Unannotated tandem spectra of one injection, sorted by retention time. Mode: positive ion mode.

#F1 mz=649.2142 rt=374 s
{337.103, 100}
{338.106, 41}
{365.133, 12}
{339.110, 10}
{319.202, 7}
{307.150, 6}
{149.061, 6}
{190.124, 6}
{252.169, 6}
{333.149, 5}
{337.193, 5}
{144.955, 5}
{227.182, 5}
{245.150, 5}
{91.050, 5}
{104.066, 5}
{176.133, 5}
{335.124, 5}
{378.223, 5}
{222.116, 4}
{227.068, 4}
{265.163, 4}
{177.107, 4}
{331.207, 4}
{383.219, 4}
{449.373, 4}
{195.117, 4}
{239.155, 4}

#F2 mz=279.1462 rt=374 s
{149.021, 100}
{167.031, 15}
{150.024, 12}
{245.225, 9}
{121.025, 6}
{277.215, 5}
{223.089, 5}
{123.076, 5}
{165.133, 5}
{137.132, 4}
{263.235, 4}
{163.152, 3}
{165.167, 3}
{205.083, 3}
{111.116, 3}
{257.195, 3}
{97.101, 3}
{133.098, 3}
{277.164, 3}
{115.117, 3}
{226.095, 3}
{271.163, 3}
{179.137, 3}
{203.179, 3}
{236.205, 3}
{109.099, 3}
{110.102, 3}
{117.068, 3}

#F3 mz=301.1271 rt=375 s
{177.090, 100}
{178.089, 55}
{281.123, 40}
{231.998, 37}
{141.080, 33}
{107.040, 31}
{226.101, 29}
{247.086, 29}
{97.103, 28}
{169.044, 28}
{265.218, 28}
{269.059, 28}
{273.127, 28}
{281.147, 28}
{141.030, 27}
{113.057, 26}
{258.249, 26}
{105.032, 24}
{149.140, 24}
{245.072, 24}
{263.243, 24}
{264.254, 24}
{285.279, 24}
{245.221, 21}

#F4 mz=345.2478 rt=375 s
{163.074, 100}
{105.031, 42}
{164.078, 23}
{129.053, 9}
{106.032, 5}
{111.042, 5}
{343.218, 4}
{255.198, 4}
{327.072, 4}
{264.244, 3}
{122.891, 3}
{263.243, 3}
{153.095, 3}
{175.015, 3}
{247.061, 3}
{249.075, 3}
{145.020, 2}
{183.137, 2}
{279.047, 2}
{300.192, 2}
{149.019, 2}
{159.025, 2}
{213.118, 2}
{310.224, 2}
{127.148, 2}
{143.103, 2}
{147.059, 2}
{149.133, 2}

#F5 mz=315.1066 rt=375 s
{149.058, 100}
{105.032, 23}
{313.158, 16}
{177.090, 16}
{150.060, 11}
{135.113, 7}
{263.236, 6}
{106.034, 5}
{296.297, 4}
{123.114, 4}
{149.020, 4}
{138.127, 3}
{185.044, 3}
{211.164, 3}
{296.225, 3}
{313.229, 3}
{239.135, 3}
{313.275, 3}
{149.092, 3}
{277.210, 3}
{293.116, 3}
{111.081, 3}
{151.145, 3}
{191.182, 3}
{103.073, 3}
{111.112, 3}
{139.112, 3}
{175.144, 3}

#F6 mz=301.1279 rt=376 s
{177.089, 100}
{283.201, 56}
{183.100, 45}
{286.179, 41}
{177.142, 40}
{293.165, 39}
{179.099, 37}
{95.086, 36}
{173.059, 33}
{238.171, 33}
{246.082, 33}
{257.198, 33}
{109.099, 32}
{178.101, 32}
{299.343, 32}
{201.895, 29}
{211.198, 28}
{223.121, 28}
{245.071, 28}
{285.249, 28}
{105.031, 27}
{164.150, 27}
{221.092, 27}
{259.249, 27}
{265.208, 27}
{285.276, 27}
{286.277, 27}
{119.082, 25}

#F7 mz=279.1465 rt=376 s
{149.021, 100}
{150.024, 16}
{121.026, 12}
{245.224, 4}
{263.235, 4}
{167.034, 4}
{205.081, 4}
{122.028, 3}
{257.131, 3}
{151.026, 3}
{181.157, 3}
{121.106, 3}
{147.112, 2}
{161.125, 2}
{166.095, 2}
{275.153, 2}

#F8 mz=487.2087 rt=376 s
{105.033, 100}
{183.171, 88}
{292.158, 66}
{308.183, 66}
{236.074, 63}
{241.123, 63}
{321.178, 63}
{370.265, 63}
{336.204, 61}
{375.244, 61}
{149.092, 59}
{291.162, 59}
{335.010, 59}
{414.291, 59}
{239.083, 56}
{339.984, 56}
{360.174, 56}
{471.341, 56}
{187.108, 54}
{191.061, 54}
{207.055, 54}
{273.160, 54}
{321.228, 54}
{353.205, 54}
{441.317, 54}
{199.136, 51}
{253.215, 51}
{264.170, 51}

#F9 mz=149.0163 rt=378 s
{121.026, 100}
{105.031, 16}
{122.030, 10}

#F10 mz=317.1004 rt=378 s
{149.059, 100}
{177.089, 38}
{105.033, 30}
{223.041, 13}
{150.065, 12}
{178.095, 12}
{297.061, 10}
{233.163, 8}
{185.998, 8}
{160.987, 7}
{213.031, 7}
{260.052, 7}
{271.048, 7}
{123.050, 7}
{235.052, 7}
{241.005, 7}
{151.064, 7}
{251.040, 7}
{171.071, 6}
{106.033, 6}
{251.090, 6}
{259.092, 6}
{164.074, 5}
{171.103, 5}
{206.046, 5}
{223.240, 5}
{252.061, 5}
{315.065, 5}

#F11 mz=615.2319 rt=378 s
{337.103, 100}
{338.104, 27}
{227.199, 8}
{301.137, 6}
{339.105, 5}
{577.384, 4}
{276.149, 4}
{319.219, 4}
{339.248, 3}
{152.062, 3}
{337.225, 3}
{177.086, 3}
{302.136, 3}
{317.113, 3}
{321.101, 3}
{597.407, 3}
{376.234, 3}
{598.412, 3}
{159.118, 3}
{295.090, 2}
{201.796, 2}
{277.141, 2}
{119.085, 2}
{145.063, 2}
{471.258, 2}
{149.060, 2}
{227.103, 2}
{231.174, 2}

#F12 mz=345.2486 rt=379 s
{163.073, 100}
{105.032, 46}
{129.052, 22}
{164.077, 22}
{255.192, 11}
{106.037, 7}
{112.047, 5}
{165.086, 4}
{282.281, 4}
{149.135, 4}
{299.065, 3}
{111.042, 3}
{125.127, 3}
{147.062, 3}
{163.047, 3}
{343.318, 3}
{130.056, 3}
{219.118, 3}
{161.108, 3}
{210.044, 3}
{233.151, 3}
{306.141, 3}
{313.236, 3}
{211.169, 3}
{286.183, 3}
{96.081, 2}
{131.081, 2}
{327.261, 2}

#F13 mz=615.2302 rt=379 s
{337.103, 100}
{319.219, 68}
{595.396, 21}
{338.105, 15}
{338.227, 13}
{317.211, 12}
{124.080, 10}
{143.092, 10}
{320.224, 10}
{596.721, 10}
{105.035, 9}
{133.096, 9}
{244.823, 9}
{279.223, 9}
{365.131, 9}
{438.358, 9}
{529.045, 9}
{177.118, 8}
{185.995, 8}
{201.113, 8}
{247.965, 8}
{301.138, 8}
{344.143, 8}
{464.763, 8}
{190.128, 8}
{368.160, 8}
{378.200, 8}
{415.073, 8}

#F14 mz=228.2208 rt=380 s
{105.031, 100}
{145.022, 68}
{191.147, 68}
{162.099, 66}
{150.057, 63}
{194.105, 63}
{188.143, 61}
{195.103, 61}
{145.957, 58}
{149.055, 58}
{226.227, 58}
{116.997, 55}
{165.087, 55}
{172.988, 55}
{186.103, 55}
{193.128, 55}
{121.031, 53}
{173.132, 53}
{196.098, 53}
{197.010, 53}

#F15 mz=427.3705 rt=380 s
{324.325, 100}
{325.327, 49}
{425.285, 8}
{353.194, 7}
{235.146, 7}
{311.669, 6}
{408.714, 6}
{178.993, 6}
{391.298, 6}
{293.177, 6}
{339.171, 6}
{103.053, 6}
{202.073, 6}
{121.099, 5}
{93.067, 5}
{187.140, 5}
{269.078, 5}
{299.141, 5}
{327.311, 5}
{341.206, 5}
{371.173, 5}
{111.078, 5}
{125.127, 5}
{139.002, 5}
{177.083, 5}
{274.081, 5}
{325.081, 5}
{330.054, 5}

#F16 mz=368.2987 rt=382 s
{366.135, 100}
{106.084, 94}
{307.259, 18}
{350.301, 13}
{365.135, 12}
{227.125, 7}
{257.118, 7}
{173.138, 6}
{345.217, 6}
{189.175, 6}
{320.103, 5}
{105.071, 5}
{338.286, 5}
{286.190, 5}
{107.089, 4}
{324.323, 4}
{325.184, 4}
{365.841, 4}
{105.034, 4}
{108.092, 4}
{173.093, 4}
{346.215, 4}
{352.119, 4}
{133.085, 4}
{163.073, 4}
{166.138, 4}
{175.142, 4}
{213.005, 4}

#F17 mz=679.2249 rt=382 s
{365.133, 100}
{337.103, 50}
{366.137, 25}
{338.107, 16}
{661.445, 4}
{367.137, 3}
{133.082, 2}
{146.099, 2}
{379.148, 2}

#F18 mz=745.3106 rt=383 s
{177.093, 100}
{379.146, 67}
{105.032, 65}
{133.085, 56}
{545.232, 56}
{201.109, 51}
{178.094, 44}
{221.135, 41}
{469.335, 35}
{379.039, 32}
{415.231, 32}
{299.158, 30}
{379.199, 30}
{377.199, 29}
{741.370, 29}
{223.089, 28}
{365.134, 27}
{623.291, 27}
{204.145, 26}
{423.192, 26}
{624.307, 26}
{112.047, 25}
{399.303, 25}
{101.074, 25}
{186.122, 25}
{228.273, 25}
{234.175, 25}
{378.195, 25}

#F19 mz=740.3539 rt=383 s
{177.089, 100}
{201.109, 63}
{377.193, 47}
{401.214, 43}
{577.299, 43}
{723.356, 25}
{443.208, 23}
{705.348, 23}
{529.267, 20}
{111.042, 17}
{395.203, 15}
{178.095, 14}
{183.098, 14}
{430.261, 14}
{105.033, 13}
{380.147, 12}
{123.045, 12}
{129.054, 12}
{202.114, 12}
{380.201, 11}
{381.165, 11}
{474.652, 11}
{724.372, 11}
{337.101, 10}
{578.306, 10}
{706.349, 10}
{108.086, 10}
{402.216, 9}

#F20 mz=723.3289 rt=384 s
{379.149, 100}
{365.134, 99}
{177.087, 85}
{577.296, 55}
{377.193, 49}
{380.153, 47}
{201.111, 43}
{401.214, 40}
{178.090, 35}
{366.136, 28}
{705.465, 26}
{529.263, 21}
{721.466, 20}
{706.477, 17}
{367.138, 17}
{578.303, 15}
{105.031, 14}
{111.042, 14}
{378.195, 14}
{395.202, 13}
{705.356, 12}
{291.229, 12}
{135.101, 10}
{163.114, 10}
{402.220, 10}
{514.187, 10}
{529.369, 10}
{381.148, 9}

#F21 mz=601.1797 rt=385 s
{365.136, 100}
{422.357, 48}
{594.407, 35}
{367.239, 33}
{320.228, 33}
{303.115, 31}
{593.914, 31}
{193.091, 29}
{366.139, 29}
{321.223, 28}
{502.818, 28}
{598.460, 28}
{105.036, 27}
{291.081, 26}
{169.090, 25}
{257.104, 23}
{276.144, 23}
{221.135, 23}
{382.208, 23}
{149.058, 22}
{287.183, 22}
{423.368, 22}
{596.890, 22}
{105.067, 21}
{142.092, 21}
{163.077, 21}
{166.074, 21}
{210.107, 21}

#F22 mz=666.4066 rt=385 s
{184.071, 100}
{366.138, 31}
{365.135, 28}
{367.245, 23}
{124.998, 21}
{367.141, 16}
{663.446, 12}
{371.203, 11}
{368.245, 10}
{335.190, 9}
{662.946, 9}
{199.128, 9}
{124.080, 7}
{111.039, 7}
{98.982, 7}
{111.076, 7}
{629.359, 7}
{104.105, 6}
{283.201, 6}
{307.182, 6}
{433.856, 6}
{179.124, 6}
{482.576, 6}
{651.374, 6}
{105.034, 6}
{117.090, 6}
{126.005, 6}
{133.083, 6}

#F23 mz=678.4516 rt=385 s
{365.133, 100}
{337.102, 49}
{366.137, 22}
{338.105, 11}
{661.450, 10}
{662.454, 10}
{367.240, 8}
{379.149, 7}
{380.154, 5}
{367.143, 5}
{353.191, 4}
{366.183, 4}
{335.187, 3}
{371.201, 3}
{660.429, 3}
{339.108, 3}
{397.239, 2}
{248.206, 2}
{124.079, 2}
{535.314, 2}
{675.374, 2}
{149.058, 2}
{342.217, 2}
{105.034, 2}
{513.255, 2}

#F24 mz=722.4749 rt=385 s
{379.148, 100}
{365.134, 89}
{380.150, 28}
{184.070, 26}
{705.482, 22}
{366.136, 22}
{381.106, 16}
{177.109, 13}
{175.095, 13}
{177.088, 13}
{701.381, 12}
{147.083, 11}
{706.474, 11}
{381.151, 11}
{573.803, 11}
{382.120, 10}
{166.120, 10}
{707.476, 10}
{234.141, 10}
{298.738, 10}
{367.244, 10}
{149.094, 9}
{296.119, 9}
{320.872, 9}
{357.165, 9}
{105.034, 9}
{115.073, 9}
{507.371, 9}

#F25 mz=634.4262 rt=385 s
{337.102, 100}
{617.424, 36}
{338.102, 27}
{618.419, 17}
{631.418, 16}
{319.221, 12}
{619.422, 12}
{291.230, 11}
{191.100, 9}
{371.216, 8}
{166.138, 8}
{491.287, 8}
{335.252, 8}
{632.535, 8}
{267.817, 8}
{309.189, 8}
{632.445, 7}
{265.159, 7}
{271.205, 7}
{432.726, 7}
{97.099, 6}
{339.155, 6}
{255.160, 6}
{123.080, 6}
{133.085, 6}
{212.127, 6}
{266.157, 6}
{207.098, 6}

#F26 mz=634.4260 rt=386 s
{337.102, 100}
{617.424, 71}
{618.429, 59}
{338.105, 31}
{291.228, 25}
{121.064, 25}
{177.105, 24}
{265.162, 23}
{365.127, 20}
{619.430, 20}
{125.094, 19}
{491.279, 17}
{471.351, 16}
{145.100, 16}
{366.137, 15}
{492.287, 15}
{133.084, 15}
{177.083, 15}
{339.148, 15}
{243.151, 14}
{377.199, 13}
{511.697, 13}
{319.220, 13}
{631.419, 12}
{247.204, 12}
{379.204, 12}
{363.171, 12}
{434.104, 12}

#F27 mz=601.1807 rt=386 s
{365.129, 100}
{349.118, 45}
{261.106, 38}
{366.143, 38}
{163.071, 33}
{355.923, 31}
{98.977, 28}
{169.199, 28}
{271.256, 28}
{422.357, 27}
{494.786, 27}
{112.086, 26}
{309.196, 26}
{342.768, 26}
{542.319, 26}
{166.089, 24}
{233.074, 24}
{291.073, 24}
{365.187, 24}
{555.389, 24}
{599.117, 24}
{131.106, 23}
{175.139, 23}
{231.085, 23}
{265.166, 23}
{319.218, 23}
{333.185, 23}
{468.921, 23}

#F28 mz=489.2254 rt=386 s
{487.229, 100}
{188.105, 36}
{384.727, 35}
{351.216, 34}
{199.128, 32}
{320.747, 32}
{383.163, 32}
{401.172, 32}
{124.079, 31}
{135.115, 31}
{316.185, 31}
{332.130, 31}
{442.196, 29}
{487.337, 29}
{175.097, 28}
{384.224, 28}
{115.057, 27}
{146.099, 27}
{192.962, 27}
{428.707, 27}
{473.362, 27}
{266.161, 26}
{287.193, 26}
{313.155, 25}
{375.259, 25}
{419.172, 25}
{428.104, 25}
{471.029, 25}

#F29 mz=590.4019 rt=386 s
{573.397, 100}
{574.404, 50}
{291.228, 30}
{447.257, 22}
{177.112, 19}
{247.198, 18}
{133.087, 14}
{336.262, 13}
{379.291, 13}
{309.187, 12}
{337.096, 12}
{365.141, 12}
{379.150, 12}
{575.400, 12}
{95.083, 12}
{118.081, 12}
{160.123, 12}
{199.100, 12}
{121.066, 11}
{257.064, 11}
{587.302, 11}
{240.114, 11}
{119.084, 10}
{123.074, 10}
{147.117, 10}
{211.127, 10}
{219.127, 10}
{581.285, 10}

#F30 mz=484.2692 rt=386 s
{177.088, 100}
{349.164, 26}
{105.032, 22}
{345.224, 18}
{163.130, 18}
{467.270, 17}
{350.158, 14}
{481.209, 12}
{133.084, 12}
{255.156, 11}
{142.111, 10}
{217.103, 10}
{157.087, 10}
{179.097, 10}
{141.111, 9}
{359.207, 9}
{155.073, 8}
{178.093, 8}
{111.046, 7}
{360.212, 7}
{123.043, 7}
{221.130, 7}
{233.062, 7}
{242.149, 7}
{362.210, 7}
{167.152, 6}
{271.153, 6}
{427.108, 6}

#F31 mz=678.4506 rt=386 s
{365.134, 100}
{337.103, 56}
{366.137, 16}
{338.104, 9}
{367.139, 5}
{661.452, 4}
{662.453, 4}
{163.072, 3}
{133.085, 3}
{184.075, 3}
{670.928, 2}
{243.096, 2}
{663.441, 2}
{112.051, 2}
{133.103, 2}
{277.194, 2}
{166.100, 2}
{408.866, 2}
{648.895, 2}

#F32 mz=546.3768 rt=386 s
{529.372, 100}
{403.231, 39}
{530.372, 27}
{133.085, 24}
{291.227, 16}
{337.100, 16}
{177.109, 13}
{265.160, 13}
{449.292, 13}
{134.086, 13}
{107.081, 11}
{133.057, 9}
{221.145, 9}
{150.130, 9}
{173.095, 9}
{201.148, 9}
{217.101, 9}
{217.157, 9}
{337.281, 9}
{512.361, 9}
{131.981, 8}
{145.096, 8}
{191.105, 8}
{249.103, 8}
{121.062, 8}
{132.086, 8}
{203.143, 8}
{271.146, 8}

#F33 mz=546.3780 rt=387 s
{529.371, 100}
{530.377, 46}
{403.231, 29}
{133.083, 27}
{177.111, 23}
{404.232, 18}
{291.227, 15}
{335.259, 14}
{221.135, 13}
{121.062, 12}
{273.217, 12}
{211.135, 10}
{292.230, 10}
{145.101, 10}
{147.079, 10}
{315.183, 9}
{337.102, 9}
{423.317, 8}
{441.318, 8}
{449.326, 8}
{239.142, 8}
{271.156, 8}
{461.296, 8}
{105.070, 7}
{527.363, 7}
{531.376, 7}
{118.101, 6}
{317.245, 6}

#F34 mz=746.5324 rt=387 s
{365.126, 100}
{744.551, 100}
{199.118, 91}
{730.535, 78}
{743.331, 78}
{744.332, 67}
{221.137, 64}
{353.221, 64}
{374.231, 60}
{500.222, 60}
{175.094, 58}
{219.127, 58}
{744.473, 58}
{744.945, 58}
{146.089, 56}
{202.113, 53}
{276.149, 53}
{402.272, 53}
{456.213, 53}
{727.499, 53}
{729.536, 53}
{267.151, 51}
{199.097, 49}
{231.030, 49}
{309.190, 49}
{455.208, 49}
{125.089, 47}
{149.058, 47}

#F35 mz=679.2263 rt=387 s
{365.133, 100}
{337.103, 51}
{366.137, 25}
{338.105, 10}
{367.136, 4}
{339.114, 3}
{677.442, 2}

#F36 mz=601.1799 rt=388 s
{365.130, 100}
{149.057, 28}
{177.111, 24}
{366.135, 24}
{261.109, 21}
{301.137, 21}
{210.117, 18}
{233.075, 18}
{163.071, 16}
{133.086, 16}
{199.122, 16}
{503.810, 14}
{598.395, 14}
{105.033, 13}
{319.222, 12}
{583.441, 12}
{337.104, 11}
{277.210, 11}
{144.073, 10}
{190.949, 10}
{227.235, 10}
{166.123, 9}
{226.143, 9}
{263.198, 9}
{279.199, 9}
{319.261, 9}
{342.099, 9}
{400.146, 9}

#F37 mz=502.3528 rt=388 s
{485.347, 100}
{359.203, 76}
{486.347, 43}
{133.085, 16}
{177.110, 16}
{360.204, 16}
{121.062, 13}
{209.115, 10}
{291.230, 9}
{488.346, 9}
{335.260, 8}
{111.078, 8}
{193.131, 8}
{352.693, 8}
{347.660, 7}
{125.080, 7}
{131.090, 7}
{261.098, 7}
{483.175, 7}
{117.070, 7}
{147.079, 7}
{183.094, 7}
{349.200, 7}
{425.301, 7}
{143.084, 6}
{313.131, 6}
{339.215, 6}
{350.725, 6}

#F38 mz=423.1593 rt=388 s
{420.277, 100}
{421.277, 66}
{301.138, 41}
{420.335, 39}
{371.206, 32}
{185.053, 31}
{161.060, 30}
{243.205, 30}
{257.255, 28}
{277.157, 28}
{393.177, 28}
{280.231, 27}
{123.114, 26}
{147.043, 26}
{161.131, 26}
{180.091, 26}
{272.159, 26}
{187.059, 25}
{245.184, 25}
{299.192, 25}
{338.187, 25}
{105.035, 24}
{371.307, 24}
{402.073, 24}
{143.068, 23}
{152.070, 23}
{177.094, 23}
{271.228, 23}

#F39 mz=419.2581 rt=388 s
{163.073, 100}
{105.033, 62}
{164.075, 30}
{417.183, 17}
{353.194, 14}
{335.187, 14}
{106.035, 11}
{395.126, 11}
{199.120, 11}
{263.166, 11}
{208.135, 10}
{187.062, 10}
{340.234, 10}
{356.002, 10}
{113.146, 10}
{239.083, 10}
{333.157, 10}
{133.081, 9}
{247.074, 9}
{359.246, 9}
{131.067, 9}
{272.158, 9}
{351.216, 9}
{331.106, 8}
{357.650, 8}
{401.205, 8}
{416.309, 7}
{402.217, 7}

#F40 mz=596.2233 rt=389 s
{163.073, 100}
{149.057, 83}
{105.032, 52}
{341.099, 50}
{193.082, 49}
{221.115, 22}
{164.077, 18}
{342.099, 12}
{106.033, 10}
{150.059, 9}
{133.085, 8}
{399.144, 8}
{319.217, 5}
{407.295, 5}
{177.108, 4}
{337.102, 4}
{447.735, 4}
{593.369, 4}
{208.129, 4}
{297.239, 4}
{578.341, 4}
{237.086, 4}
{290.237, 4}
{222.120, 4}
{379.267, 4}
{433.773, 4}
{163.115, 4}
{439.752, 4}

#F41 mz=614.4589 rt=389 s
{319.218, 100}
{597.454, 98}
{337.104, 64}
{612.462, 58}
{415.249, 50}
{598.451, 41}
{166.084, 39}
{221.136, 34}
{133.084, 33}
{320.217, 27}
{309.191, 26}
{595.433, 23}
{199.120, 22}
{338.105, 22}
{243.146, 21}
{471.236, 20}
{102.066, 19}
{123.081, 19}
{363.085, 19}
{377.209, 19}
{145.068, 19}
{353.210, 19}
{395.221, 19}
{428.251, 19}
{582.873, 19}
{99.079, 18}
{179.124, 18}
{440.733, 18}

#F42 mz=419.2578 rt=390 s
{417.187, 100}
{163.076, 52}
{133.084, 42}
{401.218, 38}
{402.212, 38}
{221.143, 31}
{149.019, 30}
{157.116, 28}
{273.141, 28}
{111.078, 27}
{163.021, 25}
{256.876, 25}
{273.091, 25}
{91.052, 24}
{356.426, 24}
{391.239, 24}
{174.994, 22}
{343.078, 22}
{184.982, 21}
{239.148, 21}
{265.156, 21}
{367.215, 21}
{375.201, 21}
{382.305, 21}
{105.034, 20}
{403.286, 20}
{337.101, 19}

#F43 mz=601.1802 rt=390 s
{365.133, 100}
{593.904, 84}
{233.075, 68}
{150.061, 66}
{177.108, 63}
{149.058, 50}
{381.088, 48}
{163.076, 47}
{265.162, 46}
{343.109, 39}
{105.031, 36}
{301.142, 36}
{106.034, 35}
{164.076, 35}
{133.082, 33}
{583.442, 32}
{261.104, 32}
{157.023, 31}
{366.150, 30}
{594.920, 30}
{221.141, 27}
{415.246, 27}
{239.209, 26}
{309.092, 25}
{472.311, 25}
{496.219, 25}
{187.111, 24}
{323.237, 24}

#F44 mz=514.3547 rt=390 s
{505.861, 100}
{512.330, 60}
{508.344, 42}
{506.861, 40}
{506.368, 39}
{497.340, 30}
{227.126, 27}
{508.842, 26}
{133.083, 25}
{177.110, 23}
{174.067, 18}
{271.258, 18}
{265.140, 18}
{265.162, 18}
{416.288, 18}
{481.324, 18}
{386.797, 17}
{406.233, 17}
{331.178, 16}
{466.307, 16}
{117.070, 16}
{315.301, 16}
{95.049, 15}
{281.040, 15}
{486.853, 15}
{506.673, 15}
{116.078, 14}
{313.275, 14}

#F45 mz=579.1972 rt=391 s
{149.058, 100}
{163.073, 76}
{105.033, 64}
{193.083, 62}
{341.093, 20}
{480.802, 20}
{164.081, 19}
{571.896, 18}
{399.146, 18}
{117.090, 16}
{577.288, 15}
{366.147, 14}
{267.151, 14}
{481.300, 14}
{295.691, 14}
{320.758, 13}
{221.110, 12}
{337.097, 12}
{576.412, 11}
{307.175, 10}
{577.419, 10}
{127.150, 10}
{339.713, 9}
{343.266, 9}
{290.250, 9}
{574.360, 9}
{400.133, 9}
{539.337, 9}

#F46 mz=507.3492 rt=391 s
{429.315, 100}
{407.334, 24}
{430.323, 21}
{505.306, 15}
{424.363, 13}
{417.237, 12}
{426.367, 12}
{499.355, 11}
{232.130, 10}
{500.364, 9}
{332.803, 8}
{125.091, 7}
{498.849, 7}
{223.094, 7}
{417.693, 7}
{504.311, 6}
{339.171, 6}
{342.769, 6}
{340.222, 6}
{435.049, 6}
{497.849, 6}
{107.081, 5}
{173.095, 5}
{210.107, 5}
{456.230, 5}
{459.314, 5}
{135.115, 5}
{177.113, 5}

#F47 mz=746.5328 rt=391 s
{483.363, 100}
{729.536, 70}
{484.371, 67}
{730.534, 46}
{221.134, 36}
{133.083, 36}
{177.110, 35}
{337.101, 34}
{309.182, 32}
{485.368, 31}
{124.079, 31}
{743.498, 25}
{401.193, 24}
{744.554, 22}
{338.099, 21}
{159.138, 19}
{263.153, 19}
{368.813, 18}
{419.263, 18}
{246.134, 18}
{385.230, 18}
{399.005, 18}
{548.301, 17}
{117.087, 17}
{736.957, 17}
{271.258, 16}
{287.125, 16}
{715.457, 15}

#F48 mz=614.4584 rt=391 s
{597.451, 100}
{612.463, 24}
{598.456, 23}
{177.112, 20}
{133.087, 19}
{337.103, 18}
{177.087, 16}
{221.137, 15}
{267.158, 13}
{595.442, 13}
{309.180, 11}
{292.072, 11}
{360.279, 11}
{553.446, 11}
{612.904, 11}
{303.174, 10}
{229.805, 10}
{404.152, 10}
{611.890, 10}
{191.174, 10}
{239.031, 10}
{409.111, 10}
{211.977, 9}
{566.331, 9}
{579.316, 9}
{137.056, 9}
{183.212, 9}
{199.122, 9}

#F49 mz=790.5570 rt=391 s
{773.549, 100}
{788.528, 52}
{277.184, 48}
{265.164, 42}
{276.840, 42}
{375.236, 39}
{450.279, 39}
{288.241, 38}
{190.120, 37}
{314.859, 37}
{316.177, 35}
{201.147, 34}
{283.171, 34}
{299.206, 34}
{567.998, 34}
{614.273, 34}
{254.139, 32}
{295.686, 32}
{304.671, 32}
{355.214, 32}
{550.835, 32}
{748.851, 32}
{185.090, 31}
{222.130, 31}
{242.037, 31}
{327.192, 31}
{357.214, 31}
{424.269, 31}

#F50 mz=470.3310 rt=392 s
{461.833, 100}
{462.334, 45}
{464.314, 33}
{464.817, 33}
{362.221, 27}
{370.728, 25}
{468.792, 25}
{462.841, 19}
{468.390, 16}
{373.211, 14}
{133.082, 14}
{451.360, 14}
{177.109, 13}
{371.236, 12}
{457.773, 11}
{458.897, 11}
{367.252, 11}
{279.197, 10}
{232.127, 9}
{155.108, 9}
{111.114, 9}
{315.157, 9}
{117.090, 8}
{149.070, 8}
{188.105, 8}
{447.726, 8}
{124.077, 8}
{237.205, 8}

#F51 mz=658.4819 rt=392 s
{656.491, 100}
{221.139, 54}
{365.132, 48}
{459.278, 44}
{641.478, 42}
{177.108, 33}
{117.087, 32}
{337.100, 31}
{353.226, 30}
{265.164, 26}
{319.218, 26}
{642.477, 25}
{639.419, 24}
{243.157, 23}
{352.200, 23}
{404.344, 23}
{232.125, 22}
{313.160, 21}
{362.812, 21}
{134.066, 21}
{147.120, 21}
{150.057, 21}
{262.127, 21}
{462.101, 21}
{81.925, 20}
{140.089, 20}
{175.097, 20}
{199.128, 20}

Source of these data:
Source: Homo sapiens
Instrument: maXis
Study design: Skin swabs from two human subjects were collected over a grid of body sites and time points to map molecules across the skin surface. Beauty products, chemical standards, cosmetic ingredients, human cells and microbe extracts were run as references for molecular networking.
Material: skin swab
Study: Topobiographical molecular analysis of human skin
